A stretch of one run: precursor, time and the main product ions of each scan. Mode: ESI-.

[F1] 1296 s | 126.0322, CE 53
91.9910 | 100
126.0325 | 57
56.0152 | 42
77.0987 | 41
106.1073 | 40

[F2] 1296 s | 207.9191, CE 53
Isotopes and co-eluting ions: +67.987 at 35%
61.9883 | 100
194.7405 | 16
167.4563 | 14
58.7737 | 13
90.7922 | 13
131.7806 | 13
144.1873 | 13
125.9552 | 13
157.6326 | 12
50.5287 | 11

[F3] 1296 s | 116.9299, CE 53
73.0297 | 100
99.9268 | 70
77.9005 | 41
91.9887 | 40
77.0232 | 36

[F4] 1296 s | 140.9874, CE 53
118.8602 | 100
138.1215 | 96
67.2540 | 90
80.3770 | 89
132.0261 | 88
69.3358 | 84
63.7333 | 70

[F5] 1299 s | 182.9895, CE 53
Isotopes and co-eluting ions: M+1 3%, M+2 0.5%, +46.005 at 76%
68.9958 | 100
112.9871 | 25

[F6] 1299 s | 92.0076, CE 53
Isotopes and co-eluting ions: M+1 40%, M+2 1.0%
51.1880 | 100
62.6700 | 99
82.7073 | 95
68.1496 | 90
83.1933 | 85

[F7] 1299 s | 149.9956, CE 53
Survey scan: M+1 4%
73.4133 | 100
116.9475 | 97
50.4421 | 93
96.8548 | 89
127.2705 | 89
118.4538 | 86
104.0958 | 84
65.5338 | 78
67.4278 | 75
57.3991 | 66

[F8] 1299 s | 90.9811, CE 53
84.0378 | 100
64.8704 | 94

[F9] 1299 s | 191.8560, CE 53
61.9884 | 100
145.8634 | 31
163.8744 | 24
146.1305 | 6
154.0562 | 5

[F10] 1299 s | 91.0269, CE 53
78.8911 | 100
80.0598 | 83
75.7421 | 83
75.0033 | 83

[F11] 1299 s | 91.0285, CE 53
66.8736 | 100
80.1692 | 86
58.5293 | 81

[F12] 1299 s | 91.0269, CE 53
83.1509 | 100
56.0817 | 89
75.2777 | 86
53.2751 | 86

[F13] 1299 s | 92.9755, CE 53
65.0148 | 100
79.8809 | 73

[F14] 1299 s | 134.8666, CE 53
134.8668 | 100
92.0262 | 83
65.0146 | 28
89.0250 | 24
66.0097 | 11
91.9914 | 9

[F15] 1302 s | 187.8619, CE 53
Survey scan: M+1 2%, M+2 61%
61.9883 | 100
141.8695 | 56
159.8801 | 38
187.8621 | 5

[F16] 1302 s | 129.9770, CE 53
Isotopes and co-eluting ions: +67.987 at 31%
61.9883 | 100

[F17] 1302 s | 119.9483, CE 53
61.9883 | 100
72.7338 | 4
50.0612 | 4
54.5423 | 4
58.0590 | 3

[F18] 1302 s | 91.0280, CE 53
70.3657 | 100
84.7209 | 99
70.8345 | 95
59.7821 | 90
67.7452 | 90
54.6616 | 81

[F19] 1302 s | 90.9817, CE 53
61.1864 | 100
69.9548 | 91
79.1343 | 86
86.3073 | 84
59.4233 | 84
50.0184 | 76
50.0646 | 75
51.3094 | 71

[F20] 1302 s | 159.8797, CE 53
61.9882 | 100
159.8802 | 33
141.8693 | 24
91.9914 | 18
97.0813 | 9

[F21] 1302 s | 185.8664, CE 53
61.9883 | 100
139.8740 | 56
157.8844 | 37
91.9896 | 15
57.9757 | 14
121.9478 | 14
160.8327 | 14

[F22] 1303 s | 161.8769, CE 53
143.8671 | 100
161.8775 | 45
61.9885 | 33
59.8535 | 28

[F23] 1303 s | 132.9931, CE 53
68.9958 | 100
91.9911 | 26
71.0137 | 21
53.9856 | 15

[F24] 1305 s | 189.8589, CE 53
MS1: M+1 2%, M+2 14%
61.9884 | 100
143.8665 | 64
161.8772 | 45
189.8590 | 5

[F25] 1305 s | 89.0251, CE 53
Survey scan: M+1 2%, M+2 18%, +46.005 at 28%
89.0252 | 100
51.8056 | 3
71.0141 | 3
57.0755 | 3
54.6023 | 2
61.3397 | 2
51.4424 | 2

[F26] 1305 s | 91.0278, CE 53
65.3990 | 100
80.8057 | 92
65.5464 | 89
67.6200 | 86
53.7030 | 84

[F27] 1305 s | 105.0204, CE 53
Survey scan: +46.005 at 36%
59.0138 | 100
90.8997 | 10
53.0456 | 7
50.1738 | 7

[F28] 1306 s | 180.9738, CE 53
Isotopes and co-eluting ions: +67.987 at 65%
92.9207 | 100
91.9912 | 71
170.1777 | 46
92.0263 | 45

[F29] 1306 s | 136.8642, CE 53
136.8641 | 100
93.0355 | 42
91.9894 | 30
100.9657 | 28
90.9127 | 25

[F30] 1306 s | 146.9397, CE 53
61.9884 | 100

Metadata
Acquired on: Thermo Q Exactive Orbitrap
Preparation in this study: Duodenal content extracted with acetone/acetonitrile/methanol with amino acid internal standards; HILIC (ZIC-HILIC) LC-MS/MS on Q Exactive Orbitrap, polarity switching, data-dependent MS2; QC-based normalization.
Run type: pooled QC
Run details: chromatography: HILIC; Merck SeQuant ZIC-HILIC (150 x 2.1 mm, 5 µm); material: Duodenum
Study: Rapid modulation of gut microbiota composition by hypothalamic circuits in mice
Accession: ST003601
